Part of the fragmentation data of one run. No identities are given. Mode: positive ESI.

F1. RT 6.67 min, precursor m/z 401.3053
#1 (145.1059) 22
#2 (159.1200) 23
#3 (161.1323) 57
#4 (175.1426) 26
#5 (187.1509) 25
#6 (195.1407) 23
#7 (277.2122) 23
#8 (319.2421) 34
#9 (337.2503) 48
#10 (338.2554) 24
#11 (367.2499) 24
#12 (383.2930) 100
#13 (399.3253) 25
#14 (401.3029) 71

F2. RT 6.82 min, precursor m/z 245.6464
#1 (107.0790) 44
#2 (109.0999) 53
#3 (118.0786) 42
#4 (119.0847) 81
#5 (156.0760) 77
#6 (170.0802) 45
#7 (174.1432) 50
#8 (184.0956) 45
#9 (186.1049) 44
#10 (225.0725) 41
#11 (225.1365) 59
#12 (225.1810) 42
#13 (234.1327) 100
#14 (243.1469) 95

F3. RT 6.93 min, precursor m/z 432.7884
#1 (357.2784) 100
#2 (358.2845) 18
#3 (395.2244) 20
#4 (403.2721) 18
#5 (403.7697) 8
#6 (412.2756) 63
#7 (412.7764) 33
#8 (413.2387) 42
#9 (413.2801) 8
#10 (414.2393) 7
#11 (421.2774) 53
#12 (421.7809) 17
#13 (422.2822) 7
#14 (431.2477) 76

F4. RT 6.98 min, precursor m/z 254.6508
#1 (81.0723) 13
#2 (107.0882) 15
#3 (144.0639) 13
#4 (152.0652) 12
#5 (177.0837) 10
#6 (178.0945) 25
#7 (198.1161) 12
#8 (207.1304) 18
#9 (216.1309) 37
#10 (225.1348) 80
#11 (233.1292) 20
#12 (234.1395) 100
#13 (237.1403) 13
#14 (243.1452) 11

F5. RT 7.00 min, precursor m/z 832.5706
#1 (268.2640) 3
#2 (299.2581) 52
#3 (300.2605) 5
#4 (357.2806) 23
#5 (358.2825) 15
#6 (379.2231) 4
#7 (419.3076) 3
#8 (422.2624) 8
#9 (437.1939) 12
#10 (438.1948) 4
#11 (440.2777) 100
#12 (441.2820) 20
#13 (442.2817) 4
#14 (443.3150) 4

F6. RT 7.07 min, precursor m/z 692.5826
#1 (209.0280) 3
#2 (251.1617) 4
#3 (252.2685) 9
#4 (253.2609) 4
#5 (264.2714) 12
#6 (282.2787) 100
#7 (283.2806) 20
#8 (300.2886) 94
#9 (301.2929) 21
#10 (302.2938) 4
#11 (357.2770) 10
#12 (358.2831) 4
#13 (689.4574) 4
#14 (690.3970) 3

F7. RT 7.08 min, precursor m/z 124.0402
#1 (84.9627) 4
#2 (124.0402) 100

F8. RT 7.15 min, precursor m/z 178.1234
#1 (119.0499) 11
#2 (131.0034) 53
#3 (149.0109) 10
#4 (155.9717) 8
#5 (178.1204) 100

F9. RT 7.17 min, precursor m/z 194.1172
#1 (120.0809) 9
#2 (121.0748) 7
#3 (127.1267) 8
#4 (133.0846) 10
#5 (135.0448) 15
#6 (153.0653) 14
#7 (169.0719) 7
#8 (174.1030) 5
#9 (176.0688) 8
#10 (194.1169) 100

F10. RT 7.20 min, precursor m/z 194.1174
#1 (89.0659) 11
#2 (118.9242) 9
#3 (135.0439) 44
#4 (137.1065) 19
#5 (167.9546) 9
#6 (177.0893) 13
#7 (194.1169) 100

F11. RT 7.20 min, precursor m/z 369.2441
#1 (122.0273) 17
#2 (147.1245) 14
#3 (211.1503) 17
#4 (228.1481) 14
#5 (275.0630) 14
#6 (277.1077) 14
#7 (278.2137) 23
#8 (280.2332) 14
#9 (298.1905) 14
#10 (331.2710) 20
#11 (353.2005) 23
#12 (358.2666) 14
#13 (361.2385) 20
#14 (369.2466) 100

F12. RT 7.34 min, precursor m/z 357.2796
#1 (91.0531) 9
#2 (109.1076) 8
#3 (124.0766) 9
#4 (173.1296) 9
#5 (179.1153) 10
#6 (203.1416) 10
#7 (203.1790) 10
#8 (245.2363) 9
#9 (247.1751) 8
#10 (250.0663) 9
#11 (316.2738) 9
#12 (339.2694) 10
#13 (342.9076) 10
#14 (357.2766) 100

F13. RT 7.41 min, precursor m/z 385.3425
#1 (84.0830) 29
#2 (85.1041) 14
#3 (147.1175) 36
#4 (197.1359) 15
#5 (207.0720) 14
#6 (207.1296) 14
#7 (322.3065) 22
#8 (339.3450) 25
#9 (344.1557) 18
#10 (354.1716) 19
#11 (369.3200) 22
#12 (383.2167) 28
#13 (383.2710) 15
#14 (385.3408) 100

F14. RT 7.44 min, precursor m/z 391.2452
#1 (121.1039) 24
#2 (131.0046) 18
#3 (175.1518) 16
#4 (214.1725) 19
#5 (253.1699) 16
#6 (316.1809) 16
#7 (330.2064) 15
#8 (355.2603) 24
#9 (360.4084) 18
#10 (371.2679) 17
#11 (371.2917) 34
#12 (372.3150) 16
#13 (373.2722) 22
#14 (391.2506) 100

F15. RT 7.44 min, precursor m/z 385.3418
#1 (81.0727) 20
#2 (84.0826) 25
#3 (97.0673) 14
#4 (135.1245) 15
#5 (171.1060) 15
#6 (239.2348) 15
#7 (243.2101) 15
#8 (279.2387) 14
#9 (327.2751) 15
#10 (365.0651) 15
#11 (367.2707) 16
#12 (369.3222) 34
#13 (371.2708) 18
#14 (385.3406) 100

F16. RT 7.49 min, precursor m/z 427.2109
#1 (207.1848) 5
#2 (323.2637) 5
#3 (335.3114) 6
#4 (349.9921) 5
#5 (357.2674) 6
#6 (373.2716) 6
#7 (374.6724) 5
#8 (375.2674) 6
#9 (384.2505) 5
#10 (393.2948) 8
#11 (396.7628) 5
#12 (411.2880) 6
#13 (425.3625) 5
#14 (427.2111) 100

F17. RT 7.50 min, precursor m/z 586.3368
#1 (119.0534) 12
#2 (122.0617) 22
#3 (135.0831) 13
#4 (158.0810) 41
#5 (176.0934) 17
#6 (293.0787) 14
#7 (299.1303) 26
#8 (313.2738) 50
#9 (314.2773) 24
#10 (315.2839) 14
#11 (532.3085) 25
#12 (583.3403) 22
#13 (584.3477) 31
#14 (586.3322) 100

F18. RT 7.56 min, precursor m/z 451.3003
#1 (76.0234) 4
#2 (81.0722) 4
#3 (121.1041) 4
#4 (149.1300) 5
#5 (162.0214) 7
#6 (179.0490) 16
#7 (216.0623) 3
#8 (282.2807) 18
#9 (313.2745) 100
#10 (314.2796) 15
#11 (393.2426) 6
#12 (436.2797) 28
#13 (437.2860) 5
#14 (451.3010) 9

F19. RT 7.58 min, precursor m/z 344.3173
#1 (88.0791) 8
#2 (252.2682) 11
#3 (270.2884) 9
#4 (282.2783) 41
#5 (282.3147) 11
#6 (283.2814) 10
#7 (292.2980) 10
#8 (300.2883) 61
#9 (301.2865) 8
#10 (310.3125) 26
#11 (311.2942) 11
#12 (311.3208) 8
#13 (328.3212) 19
#14 (344.3149) 100

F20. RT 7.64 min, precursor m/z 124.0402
#1 (84.9617) 6
#2 (113.9709) 9
#3 (124.0410) 100

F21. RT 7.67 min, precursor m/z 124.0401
#1 (81.0728) 7
#2 (124.0410) 100

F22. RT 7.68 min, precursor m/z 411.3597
#1 (81.0736) 10
#2 (84.0829) 25
#3 (109.1098) 9
#4 (118.9230) 8
#5 (130.0883) 19
#6 (137.0466) 7
#7 (140.0650) 8
#8 (221.1915) 9
#9 (271.2119) 8
#10 (302.1344) 8
#11 (355.2642) 21
#12 (391.2899) 7
#13 (396.3349) 9
#14 (411.3568) 100

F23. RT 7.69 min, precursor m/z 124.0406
#1 (123.0563) 13
#2 (123.0963) 5
#3 (124.0405) 100
#4 (124.0883) 52

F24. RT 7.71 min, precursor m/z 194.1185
#1 (133.0904) 7
#2 (134.0696) 6
#3 (134.0958) 12
#4 (135.0267) 8
#5 (135.0466) 9
#6 (136.0485) 15
#7 (164.9944) 9
#8 (169.2117) 4
#9 (175.9622) 9
#10 (177.0887) 8
#11 (194.1167) 100

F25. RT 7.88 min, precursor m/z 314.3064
#1 (84.0463) 11
#2 (95.0846) 34
#3 (112.0893) 11
#4 (184.0528) 11
#5 (214.0932) 11
#6 (266.2664) 11
#7 (268.2965) 13
#8 (284.2936) 20
#9 (285.2955) 11
#10 (291.2310) 12
#11 (296.2942) 25
#12 (306.0524) 10
#13 (312.1512) 11
#14 (314.3040) 100

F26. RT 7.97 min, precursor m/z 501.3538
#1 (86.0963) 5
#2 (90.0400) 3
#3 (113.1012) 3
#4 (143.0938) 3
#5 (204.1396) 4
#6 (209.1247) 5
#7 (291.2358) 4
#8 (379.2793) 3
#9 (420.2261) 3
#10 (463.3389) 4
#11 (498.3418) 5
#12 (499.3196) 5
#13 (499.3855) 9
#14 (501.3549) 100

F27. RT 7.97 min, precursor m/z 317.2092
#1 (93.0541) 17
#2 (112.9940) 15
#3 (135.1173) 26
#4 (208.1895) 14
#5 (227.1321) 18
#6 (258.1209) 17
#7 (285.3002) 18
#8 (289.1723) 14
#9 (297.1405) 15
#10 (297.3098) 19
#11 (301.2564) 17
#12 (308.7806) 16
#13 (315.3120) 17
#14 (317.2054) 100

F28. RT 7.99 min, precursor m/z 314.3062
#1 (91.0560) 17
#2 (109.1005) 14
#3 (191.1783) 12
#4 (230.0810) 11
#5 (258.1565) 14
#6 (268.3001) 20
#7 (275.1317) 13
#8 (278.2936) 11
#9 (281.2795) 11
#10 (284.2932) 35
#11 (289.1528) 11
#12 (294.2346) 13
#13 (296.2900) 21
#14 (314.3046) 100

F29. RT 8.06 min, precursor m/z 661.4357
#1 (219.0353) 3
#2 (229.0912) 3
#3 (229.1556) 100
#4 (230.1567) 10
#5 (231.1664) 4
#6 (337.2701) 3
#7 (339.2884) 6
#8 (389.1864) 12
#9 (513.3810) 3
#10 (570.3817) 3
#11 (658.4660) 3
#12 (659.3755) 3
#13 (659.4133) 3
#14 (661.4356) 37

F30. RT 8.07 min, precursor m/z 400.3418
#1 (85.0302) 11
#2 (101.0992) 1
#3 (199.0757) 2
#4 (270.1689) 1
#5 (299.1605) 4
#6 (340.2239) 1
#7 (341.2710) 2
#8 (358.7538) 1
#9 (362.2671) 2
#10 (367.3367) 2
#11 (380.2761) 2
#12 (382.2966) 2
#13 (398.3199) 2
#14 (400.3409) 100

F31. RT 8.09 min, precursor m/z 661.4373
#1 (145.1020) 3
#2 (183.0730) 4
#3 (183.1485) 7
#4 (229.0544) 4
#5 (229.1542) 100
#6 (230.1572) 15
#7 (301.1644) 3
#8 (339.2906) 4
#9 (389.1861) 10
#10 (415.2554) 3
#11 (554.3687) 5
#12 (658.4414) 3
#13 (659.3989) 9
#14 (661.4348) 31

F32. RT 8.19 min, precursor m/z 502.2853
#1 (124.0377) 7
#2 (397.2433) 6
#3 (415.2529) 24
#4 (433.2614) 42
#5 (434.2688) 11
#6 (451.2708) 100
#7 (452.2799) 20
#8 (479.2684) 49
#9 (480.2755) 14
#10 (482.2988) 7
#11 (499.2888) 6
#12 (499.3396) 32
#13 (500.3410) 12
#14 (500.4079) 11

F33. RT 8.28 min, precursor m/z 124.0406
#1 (96.0442) 14
#2 (113.9672) 6
#3 (124.0409) 100

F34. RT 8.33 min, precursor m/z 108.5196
#1 (87.0072) 29
#2 (96.0105) 11
#3 (98.5144) 100
#4 (104.8834) 10

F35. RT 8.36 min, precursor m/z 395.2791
#1 (98.0675) 11
#2 (98.9894) 13
#3 (111.1170) 12
#4 (133.0643) 12
#5 (135.1194) 14
#6 (139.0436) 11
#7 (237.0673) 11
#8 (247.0915) 12
#9 (295.1530) 13
#10 (297.1808) 17
#11 (309.1759) 12
#12 (359.2965) 12
#13 (371.7836) 14
#14 (395.2781) 100

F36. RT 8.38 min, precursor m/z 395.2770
#1 (95.0901) 12
#2 (104.9335) 15
#3 (110.0763) 14
#4 (146.1046) 13
#5 (176.1582) 11
#6 (204.0972) 12
#7 (248.1138) 13
#8 (269.1911) 12
#9 (347.1710) 13
#10 (357.2116) 12
#11 (364.7537) 16
#12 (377.3151) 19
#13 (393.2525) 17
#14 (395.2798) 100

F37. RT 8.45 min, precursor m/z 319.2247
#1 (85.0657) 9
#2 (161.1311) 9
#3 (172.9586) 9
#4 (198.1178) 11
#5 (208.9306) 10
#6 (257.8802) 13
#7 (263.2003) 12
#8 (265.1110) 8
#9 (279.1477) 11
#10 (280.1353) 10
#11 (291.2915) 9
#12 (297.1828) 8
#13 (317.1626) 16
#14 (319.2254) 100

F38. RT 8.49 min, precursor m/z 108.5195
#1 (79.0860) 9
#2 (87.0061) 88
#3 (88.0112) 12
#4 (96.0117) 100
#5 (96.1214) 8
#6 (97.0057) 11
#7 (97.0906) 12
#8 (105.0308) 16

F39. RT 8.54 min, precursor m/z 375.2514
#1 (83.0880) 10
#2 (99.0815) 14
#3 (174.1328) 12
#4 (233.1215) 11
#5 (326.3543) 11
#6 (331.2090) 13
#7 (342.2697) 11
#8 (347.2364) 13
#9 (355.2571) 17
#10 (356.3469) 13
#11 (363.7161) 13
#12 (373.3397) 12
#13 (373.3680) 16
#14 (375.2486) 100

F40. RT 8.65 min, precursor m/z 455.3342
#1 (115.0379) 4
#2 (131.0083) 1
#3 (210.1137) 1
#4 (223.1682) 2
#5 (258.1545) 1
#6 (363.3028) 2
#7 (373.2455) 1
#8 (409.1826) 2
#9 (419.3022) 2
#10 (452.3724) 3
#11 (453.2896) 2
#12 (453.3791) 2
#13 (453.7911) 2
#14 (455.3337) 100

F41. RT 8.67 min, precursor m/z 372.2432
#1 (109.1092) 21
#2 (131.0049) 35
#3 (145.1002) 25
#4 (164.1553) 25
#5 (187.1447) 22
#6 (196.1095) 39
#7 (261.2232) 100
#8 (270.1147) 22
#9 (317.1761) 34
#10 (318.1818) 42
#11 (335.1892) 35
#12 (353.2756) 67
#13 (355.2651) 31
#14 (372.2434) 98

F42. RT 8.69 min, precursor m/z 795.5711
#1 (183.7757) 2
#2 (215.1465) 2
#3 (299.2704) 2
#4 (355.2601) 5
#5 (375.2504) 100
#6 (376.2527) 31
#7 (377.2575) 4
#8 (443.3136) 37
#9 (444.3219) 8
#10 (445.3155) 3
#11 (461.3304) 5
#12 (467.2365) 2
#13 (761.5406) 2
#14 (763.5355) 2

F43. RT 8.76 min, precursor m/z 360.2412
#1 (97.1033) 11
#2 (131.0020) 16
#3 (149.0089) 29
#4 (196.1179) 17
#5 (205.0853) 12
#6 (266.1152) 12
#7 (266.2570) 14
#8 (311.1871) 12
#9 (317.1803) 16
#10 (331.2206) 17
#11 (348.2219) 12
#12 (358.2532) 16
#13 (358.3699) 62
#14 (360.2431) 100

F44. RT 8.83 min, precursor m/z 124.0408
#1 (83.0630) 2
#2 (124.0399) 100

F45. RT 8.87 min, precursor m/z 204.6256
#1 (81.0720) 20
#2 (82.0780) 5
#3 (95.0859) 11
#4 (97.1059) 6
#5 (117.9929) 4
#6 (131.0025) 50
#7 (149.0130) 76
#8 (149.1419) 5
#9 (150.0138) 5
#10 (167.0219) 33
#11 (188.0589) 5
#12 (193.1171) 100
#13 (202.1246) 15
#14 (203.1254) 5

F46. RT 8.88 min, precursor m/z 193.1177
#1 (79.0570) 13
#2 (98.9770) 11
#3 (107.0835) 11
#4 (131.0011) 34
#5 (135.0438) 54
#6 (135.1158) 12
#7 (136.0467) 17
#8 (141.1721) 14
#9 (149.0123) 13
#10 (153.0929) 18
#11 (161.9885) 11
#12 (166.9652) 12
#13 (167.0300) 32
#14 (193.1193) 100

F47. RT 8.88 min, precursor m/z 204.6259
#1 (81.0740) 8
#2 (97.1021) 8
#3 (98.9812) 7
#4 (109.1047) 11
#5 (111.1237) 11
#6 (131.0025) 48
#7 (135.1202) 9
#8 (149.0133) 53
#9 (150.0193) 8
#10 (167.0205) 23
#11 (167.0926) 5
#12 (184.1171) 5
#13 (193.1183) 100
#14 (194.1276) 6

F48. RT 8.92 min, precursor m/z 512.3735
#1 (83.0873) 4
#2 (193.1194) 6
#3 (230.1348) 10
#4 (239.1398) 4
#5 (293.1785) 4
#6 (311.1895) 15
#7 (312.1915) 4
#8 (329.1968) 10
#9 (348.2425) 100
#10 (348.7429) 27
#11 (349.2416) 12
#12 (350.2401) 5
#13 (510.3737) 4
#14 (512.3709) 20

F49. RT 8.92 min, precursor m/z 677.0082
#1 (220.0360) 2
#2 (230.1343) 2
#3 (311.1908) 3
#4 (329.1994) 2
#5 (348.2427) 14
#6 (348.7449) 7
#7 (349.2468) 3
#8 (351.2509) 100
#9 (352.2543) 19
#10 (353.2552) 2
#11 (512.3740) 10
#12 (512.8743) 5
#13 (513.3813) 3

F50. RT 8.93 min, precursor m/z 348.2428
#1 (112.0300) 6
#2 (121.1027) 15
#3 (131.0018) 10
#4 (149.0174) 5
#5 (173.0720) 5
#6 (230.1319) 9
#7 (237.2197) 9
#8 (280.1632) 6
#9 (293.1708) 5
#10 (311.1882) 30
#11 (311.2586) 11
#12 (312.1933) 10
#13 (329.1991) 16
#14 (348.2417) 100

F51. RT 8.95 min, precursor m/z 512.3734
#1 (135.1182) 4
#2 (193.1176) 4
#3 (223.0471) 6
#4 (230.1338) 10
#5 (311.1870) 20
#6 (329.1986) 7
#7 (341.3080) 14
#8 (342.3004) 5
#9 (348.2419) 100
#10 (348.7429) 29
#11 (349.2466) 11
#12 (349.7473) 8
#13 (367.2212) 4
#14 (512.3719) 15

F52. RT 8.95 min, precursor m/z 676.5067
#1 (220.0400) 2
#2 (230.1353) 1
#3 (293.1821) 1
#4 (311.1873) 2
#5 (329.2001) 2
#6 (348.2446) 13
#7 (348.7458) 3
#8 (349.2487) 3
#9 (351.2500) 100
#10 (352.2533) 12
#11 (512.3756) 9
#12 (512.8766) 5
#13 (513.3810) 1
#14 (674.4402) 1

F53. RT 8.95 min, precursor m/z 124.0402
#1 (113.9625) 6
#2 (124.0407) 100

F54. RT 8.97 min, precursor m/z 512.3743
#1 (131.0067) 8
#2 (142.0282) 5
#3 (230.1360) 10
#4 (293.1711) 5
#5 (311.1927) 23
#6 (329.1993) 11
#7 (341.3069) 44
#8 (342.3117) 8
#9 (348.2419) 100
#10 (348.7447) 40
#11 (349.2454) 7
#12 (350.2307) 7
#13 (495.3049) 6
#14 (512.3768) 23

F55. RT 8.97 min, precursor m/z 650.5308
#1 (155.0120) 6
#2 (311.1889) 7
#3 (319.2294) 7
#4 (321.2407) 19
#5 (322.2740) 100
#6 (323.2748) 21
#7 (324.2879) 6
#8 (351.2511) 47
#9 (352.2579) 9
#10 (434.3209) 5
#11 (630.4001) 5
#12 (647.3522) 6
#13 (647.4448) 12
#14 (648.3961) 6

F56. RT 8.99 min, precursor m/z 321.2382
#1 (129.9941) 10
#2 (137.1269) 10
#3 (143.0853) 11
#4 (175.1469) 8
#5 (179.1448) 12
#6 (236.1504) 9
#7 (246.1104) 9
#8 (249.1810) 10
#9 (249.2242) 9
#10 (282.1602) 10
#11 (299.0503) 11
#12 (299.1531) 10
#13 (319.2316) 16
#14 (321.2395) 100

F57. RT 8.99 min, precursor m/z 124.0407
#1 (76.0256) 10
#2 (78.0355) 9
#3 (124.0409) 100

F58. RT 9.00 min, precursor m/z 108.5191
#1 (86.0261) 4
#2 (87.0051) 40
#3 (96.0132) 9
#4 (98.5131) 100

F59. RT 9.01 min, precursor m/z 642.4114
#1 (122.0620) 14
#2 (140.0678) 6
#3 (158.0813) 8
#4 (161.1353) 11
#5 (208.0316) 6
#6 (220.0369) 52
#7 (238.0447) 23
#8 (256.0598) 6
#9 (274.0702) 100
#10 (275.0718) 14
#11 (369.3556) 24
#12 (370.3540) 8
#13 (625.4138) 6
#14 (642.4172) 69

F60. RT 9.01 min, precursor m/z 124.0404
#1 (106.0318) 6
#2 (124.0397) 100

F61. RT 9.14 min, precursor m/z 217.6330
#1 (81.0725) 18
#2 (93.0733) 10
#3 (105.0692) 7
#4 (107.0828) 8
#5 (112.9918) 8
#6 (121.1043) 8
#7 (131.0019) 40
#8 (149.0119) 67
#9 (163.1473) 7
#10 (167.0233) 64
#11 (175.1494) 8
#12 (197.1186) 74
#13 (206.1256) 100
#14 (215.1287) 14

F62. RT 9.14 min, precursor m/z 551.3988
#1 (133.1052) 5
#2 (149.0128) 6
#3 (161.1302) 5
#4 (197.1190) 9
#5 (206.1230) 17
#6 (243.1436) 13
#7 (263.2333) 5
#8 (319.1990) 18
#9 (337.2024) 23
#10 (355.2150) 6
#11 (374.2588) 100
#12 (374.7599) 55
#13 (375.2636) 13
#14 (549.3768) 8

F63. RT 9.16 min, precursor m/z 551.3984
#1 (131.0040) 5
#2 (149.0143) 6
#3 (197.1204) 10
#4 (206.1248) 5
#5 (243.1440) 6
#6 (319.1910) 5
#7 (337.2051) 20
#8 (338.2114) 4
#9 (355.2164) 4
#10 (374.2592) 100
#11 (374.7604) 39
#12 (375.2634) 7
#13 (548.3921) 4
#14 (551.3964) 7

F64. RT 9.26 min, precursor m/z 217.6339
#1 (81.0692) 12
#2 (95.0862) 11
#3 (109.1032) 15
#4 (112.9935) 9
#5 (117.8545) 9
#6 (123.1185) 24
#7 (131.0010) 68
#8 (133.1058) 9
#9 (135.1206) 10
#10 (149.0130) 87
#11 (167.0278) 32
#12 (181.1762) 9
#13 (197.1206) 94
#14 (206.1258) 100

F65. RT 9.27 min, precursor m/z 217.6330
#1 (81.0720) 12
#2 (95.0878) 16
#3 (96.0918) 5
#4 (109.1065) 14
#5 (121.1022) 6
#6 (131.0031) 42
#7 (149.0123) 54
#8 (149.1295) 6
#9 (167.0214) 14
#10 (175.1532) 5
#11 (196.9707) 4
#12 (197.1216) 100
#13 (206.1238) 82
#14 (215.1386) 6

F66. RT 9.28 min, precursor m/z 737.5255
#1 (263.2370) 68
#2 (335.1664) 80
#3 (377.2654) 55
#4 (378.2686) 100
#5 (379.2730) 65
#6 (382.2437) 42
#7 (382.7483) 33
#8 (383.2448) 52
#9 (386.2581) 36
#10 (409.2010) 46
#11 (411.2016) 22
#12 (559.3835) 24
#13 (560.3846) 34
#14 (560.8865) 27

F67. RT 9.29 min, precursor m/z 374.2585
#1 (95.0871) 4
#2 (123.1178) 4
#3 (131.0021) 6
#4 (149.0122) 5
#5 (245.2259) 15
#6 (263.2363) 39
#7 (264.2397) 8
#8 (319.1938) 4
#9 (337.2051) 19
#10 (337.2735) 11
#11 (338.2099) 5
#12 (338.2794) 4
#13 (355.2839) 5
#14 (374.2578) 100

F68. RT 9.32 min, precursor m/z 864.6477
#1 (119.0872) 2
#2 (137.1348) 2
#3 (142.0266) 100
#4 (143.0298) 4
#5 (147.1163) 3
#6 (161.1330) 3
#7 (189.1629) 2
#8 (201.1633) 1
#9 (229.1939) 2
#10 (337.2051) 2
#11 (369.3507) 29
#12 (370.3545) 12
#13 (510.3698) 11
#14 (511.3685) 5

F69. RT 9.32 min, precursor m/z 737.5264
#1 (263.2375) 56
#2 (335.1660) 54
#3 (377.2674) 41
#4 (378.2704) 100
#5 (379.2722) 64
#6 (380.2735) 22
#7 (382.2450) 43
#8 (383.2423) 46
#9 (383.7473) 25
#10 (384.2441) 22
#11 (409.2033) 31
#12 (559.3820) 38
#13 (559.8842) 23
#14 (560.8860) 29

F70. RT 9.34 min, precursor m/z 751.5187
#1 (95.0871) 8
#2 (135.0111) 21
#3 (184.0735) 21
#4 (245.2273) 12
#5 (397.2383) 22
#6 (399.2711) 9
#7 (401.2701) 20
#8 (471.2780) 9
#9 (571.4131) 9
#10 (576.4080) 11
#11 (733.5101) 100
#12 (734.5146) 41
#13 (735.5134) 14
#14 (751.5222) 18

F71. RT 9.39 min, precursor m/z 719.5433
#1 (337.2079) 6
#2 (365.2670) 23
#3 (366.2715) 10
#4 (368.2586) 24
#5 (368.7594) 9
#6 (374.2603) 22
#7 (374.7587) 8
#8 (375.2592) 7
#9 (377.2668) 100
#10 (378.2723) 22
#11 (545.3983) 17
#12 (545.8948) 7
#13 (551.3954) 8
#14 (552.4025) 5

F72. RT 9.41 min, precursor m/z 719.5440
#1 (337.2060) 6
#2 (365.2664) 29
#3 (366.2699) 14
#4 (368.2581) 20
#5 (368.7623) 5
#6 (369.2654) 5
#7 (374.2619) 23
#8 (374.7606) 8
#9 (377.2665) 100
#10 (378.2710) 24
#11 (545.3959) 20
#12 (545.9071) 6
#13 (551.3927) 4
#14 (551.8950) 6

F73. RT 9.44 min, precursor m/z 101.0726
#1 (88.0241) 13
#2 (99.0091) 15
#3 (101.0733) 100

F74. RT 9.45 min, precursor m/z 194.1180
#1 (102.1345) 15
#2 (135.0452) 18
#3 (136.0461) 10
#4 (149.0151) 9
#5 (150.0899) 6
#6 (194.1202) 100

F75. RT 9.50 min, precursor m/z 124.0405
#1 (96.8745) 5
#2 (124.0411) 100

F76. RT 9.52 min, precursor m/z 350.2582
#1 (93.0231) 11
#2 (112.0307) 17
#3 (114.0256) 7
#4 (131.0049) 8
#5 (223.0484) 22
#6 (231.1431) 61
#7 (239.2527) 7
#8 (291.8428) 8
#9 (313.2091) 11
#10 (321.0747) 7
#11 (331.2115) 23
#12 (336.2556) 8
#13 (348.2615) 8
#14 (350.2585) 100

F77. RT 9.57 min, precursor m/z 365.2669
#1 (98.0640) 5
#2 (154.0367) 5
#3 (196.2188) 5
#4 (224.1352) 4
#5 (230.0378) 4
#6 (313.2215) 6
#7 (317.1804) 5
#8 (319.1842) 5
#9 (337.2013) 4
#10 (350.3109) 5
#11 (359.2060) 6
#12 (363.2529) 10
#13 (363.3712) 9
#14 (365.2669) 100

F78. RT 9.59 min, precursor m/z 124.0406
#1 (123.0574) 15
#2 (123.0784) 4
#3 (123.0938) 9
#4 (123.1185) 4
#5 (124.0415) 100
#6 (124.0878) 58

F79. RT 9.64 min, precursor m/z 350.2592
#1 (81.0729) 5
#2 (109.1024) 9
#3 (112.0305) 11
#4 (131.0031) 7
#5 (149.0133) 11
#6 (223.0477) 9
#7 (231.1472) 6
#8 (239.2365) 15
#9 (313.2058) 24
#10 (313.2735) 19
#11 (331.2177) 31
#12 (331.2878) 9
#13 (332.2170) 5
#14 (350.2583) 100

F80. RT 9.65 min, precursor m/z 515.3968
#1 (131.0012) 6
#2 (142.0273) 58
#3 (223.0497) 12
#4 (231.1446) 15
#5 (313.2049) 10
#6 (331.2168) 17
#7 (350.2592) 100
#8 (350.7610) 47
#9 (351.2526) 6
#10 (387.2440) 11
#11 (405.2526) 5
#12 (512.3852) 5
#13 (513.3552) 15
#14 (515.3956) 33

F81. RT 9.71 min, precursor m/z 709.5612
#1 (353.2668) 100
#2 (354.2711) 18
#3 (355.2719) 3
#4 (363.2664) 5
#5 (363.7681) 3
#6 (376.2739) 2
#7 (377.2676) 5
#8 (379.2824) 89
#9 (380.2853) 20
#10 (381.2899) 2
#11 (528.4058) 4
#12 (528.9116) 1
#13 (541.4157) 3
#14 (541.9168) 2

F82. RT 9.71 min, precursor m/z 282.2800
#1 (81.0697) 10
#2 (85.1044) 9
#3 (86.0622) 10
#4 (93.0698) 9
#5 (96.0893) 8
#6 (103.0780) 9
#7 (109.1058) 14
#8 (114.0922) 10
#9 (184.1623) 7
#10 (207.0911) 9
#11 (243.2386) 8
#12 (252.1259) 10
#13 (277.9376) 8
#14 (282.2784) 100

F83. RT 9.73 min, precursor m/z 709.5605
#1 (231.1469) 2
#2 (353.2664) 100
#3 (354.2708) 19
#4 (355.2715) 2
#5 (363.2665) 6
#6 (363.7723) 2
#7 (376.2759) 2
#8 (379.2827) 82
#9 (380.2864) 17
#10 (381.2881) 2
#11 (528.4042) 4
#12 (528.9069) 3
#13 (541.4116) 3
#14 (541.9170) 3

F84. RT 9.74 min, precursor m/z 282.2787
#1 (86.1073) 13
#2 (111.1187) 10
#3 (123.1121) 9
#4 (151.1019) 10
#5 (162.0826) 12
#6 (184.1664) 10
#7 (231.1068) 13
#8 (247.2414) 10
#9 (248.2457) 10
#10 (252.1299) 13
#11 (253.1325) 9
#12 (261.2409) 9
#13 (262.2462) 17
#14 (282.2765) 100

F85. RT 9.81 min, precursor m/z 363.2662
#1 (75.0147) 4
#2 (107.0791) 4
#3 (151.0963) 9
#4 (167.0188) 5
#5 (223.0470) 5
#6 (227.1291) 4
#7 (231.1435) 13
#8 (313.2195) 4
#9 (321.2076) 5
#10 (331.2159) 5
#11 (339.2256) 13
#12 (349.2297) 5
#13 (361.2770) 7
#14 (363.2642) 100

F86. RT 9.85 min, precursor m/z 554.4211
#1 (131.0008) 3
#2 (207.1341) 4
#3 (223.0508) 6
#4 (244.1535) 10
#5 (321.2116) 3
#6 (339.2204) 14
#7 (340.2226) 5
#8 (357.2318) 6
#9 (358.2339) 3
#10 (376.1877) 3
#11 (376.2751) 100
#12 (376.7747) 39
#13 (377.2790) 7
#14 (554.4211) 23

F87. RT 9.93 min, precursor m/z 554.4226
#1 (131.0034) 4
#2 (149.0145) 3
#3 (207.1339) 3
#4 (223.0479) 5
#5 (244.1515) 15
#6 (321.2131) 4
#7 (339.2214) 25
#8 (340.2247) 4
#9 (357.2337) 9
#10 (376.2742) 100
#11 (376.7767) 44
#12 (377.2819) 8
#13 (395.2505) 4
#14 (554.4219) 25

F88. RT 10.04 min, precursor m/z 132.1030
#1 (86.0992) 75
#2 (87.0956) 2
#3 (100.9908) 3
#4 (110.0160) 3
#5 (111.0253) 3
#6 (118.8461) 1
#7 (132.1025) 100

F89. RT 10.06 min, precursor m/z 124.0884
#1 (107.0581) 10
#2 (124.0867) 100

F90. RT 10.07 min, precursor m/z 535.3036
#1 (119.0877) 5
#2 (142.0290) 11
#3 (216.1493) 3
#4 (265.1498) 4
#5 (295.6989) 4
#6 (299.2968) 4
#7 (330.2850) 3
#8 (387.3162) 3
#9 (397.3877) 6
#10 (400.7559) 3
#11 (532.3661) 8
#12 (532.4408) 3
#13 (533.3791) 21
#14 (535.3057) 100

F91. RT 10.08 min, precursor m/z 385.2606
#1 (81.0728) 26
#2 (83.0871) 24
#3 (109.1042) 26
#4 (123.1204) 25
#5 (135.1178) 18
#6 (174.9889) 27
#7 (192.1887) 21
#8 (231.0211) 31
#9 (265.2505) 100
#10 (273.0665) 21
#11 (301.2026) 22
#12 (339.2859) 18
#13 (355.1954) 35
#14 (383.2869) 21

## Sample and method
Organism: Mus musculus
Acquired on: maXis
Study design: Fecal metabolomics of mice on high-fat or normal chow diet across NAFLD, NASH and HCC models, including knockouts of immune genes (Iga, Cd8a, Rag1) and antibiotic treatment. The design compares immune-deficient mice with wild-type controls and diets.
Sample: genotype: Cd8a knockout; strain: C57Bl/6; treatment: high-fat diet; health: Colon, NASH, obese, CD8KO; material: feces; method: reverse phase C18, ESI positive, maXis Impact HD; antibiotics: none; extract: ethanol-water (9:1); time: 11 months
Study: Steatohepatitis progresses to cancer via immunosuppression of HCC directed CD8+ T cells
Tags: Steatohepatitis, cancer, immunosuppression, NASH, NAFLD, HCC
